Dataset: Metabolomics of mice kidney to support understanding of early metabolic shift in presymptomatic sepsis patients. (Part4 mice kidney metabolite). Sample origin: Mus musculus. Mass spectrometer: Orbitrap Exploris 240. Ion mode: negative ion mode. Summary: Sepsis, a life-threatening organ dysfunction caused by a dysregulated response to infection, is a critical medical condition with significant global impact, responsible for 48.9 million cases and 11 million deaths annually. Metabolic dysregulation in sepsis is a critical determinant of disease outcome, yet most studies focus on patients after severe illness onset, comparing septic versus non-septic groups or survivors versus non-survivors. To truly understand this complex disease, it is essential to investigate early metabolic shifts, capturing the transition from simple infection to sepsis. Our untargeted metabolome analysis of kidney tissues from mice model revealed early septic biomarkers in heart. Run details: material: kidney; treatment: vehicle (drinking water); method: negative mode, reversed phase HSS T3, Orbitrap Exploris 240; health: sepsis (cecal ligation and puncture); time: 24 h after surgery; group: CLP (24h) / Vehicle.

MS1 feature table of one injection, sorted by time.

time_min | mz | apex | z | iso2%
3.32 | 68.996 | 4.5e5 | - | -
3.34 | 276.102 | 8.3e4 | - | -
3.37 | 68.996 | 4.5e5 | - | -
3.37 | 249.091 | 2.2e5 | 1 | -
3.38 | 173.987 | 3.4e5 | 1 | 5
3.41 | 161.850 | 2.5e5 | - | -
3.41 | 163.847 | 2.5e5 | - | -
3.41 | 219.863 | 1.9e5 | - | -
3.41 | 228.846 | 9.2e4 | - | -
3.42 | 187.874 | 2.0e5 | - | -
3.42 | 129.867 | 1.7e5 | - | -
3.43 | 189.871 | 1.4e5 | - | -
3.43 | 102.934 | 8.1e4 | - | -
3.45 | 68.996 | 4.2e5 | - | -
3.45 | 123.878 | 1.1e5 | - | -
3.50 | 68.996 | 4.3e5 | - | -
3.50 | 244.130 | 2.5e5 | 1 | -
3.50 | 153.913 | 1.6e5 | - | -
3.50 | 133.907 | 1.3e5 | - | -
3.50 | 252.916 | 7.9e4 | - | -
3.52 | 102.949 | 3.0e5 | - | -
3.52 | 265.890 | 1.2e5 | - | -
3.52 | 275.919 | 1.1e5 | - | -
3.53 | 123.902 | 1.9e5 | - | -
3.55 | 203.104 | 1.2e5 | 1 | -
3.56 | 318.016 | 9.1e4 | - | -
3.58 | 102.949 | 2.8e5 | 1 | -
3.58 | 511.793 | 1.4e5 | - | -
3.58 | 465.787 | 1.1e5 | - | -
3.58 | 102.934 | 8.0e4 | - | -
3.60 | 146.923 | 1.3e5 | - | -
3.61 | 116.929 | 3.6e5 | - | -
3.61 | 293.885 | 1.4e5 | - | -
3.61 | 101.934 | 9.4e4 | - | -
3.62 | 223.902 | 1.4e5 | - | -
3.62 | 220.909 | 8.0e4 | - | -
3.66 | 102.934 | 7.7e4 | - | -
3.66 | 226.900 | 7.4e4 | - | -
3.67 | 307.856 | 1.3e5 | - | -
3.67 | 336.859 | 1.1e5 | - | -
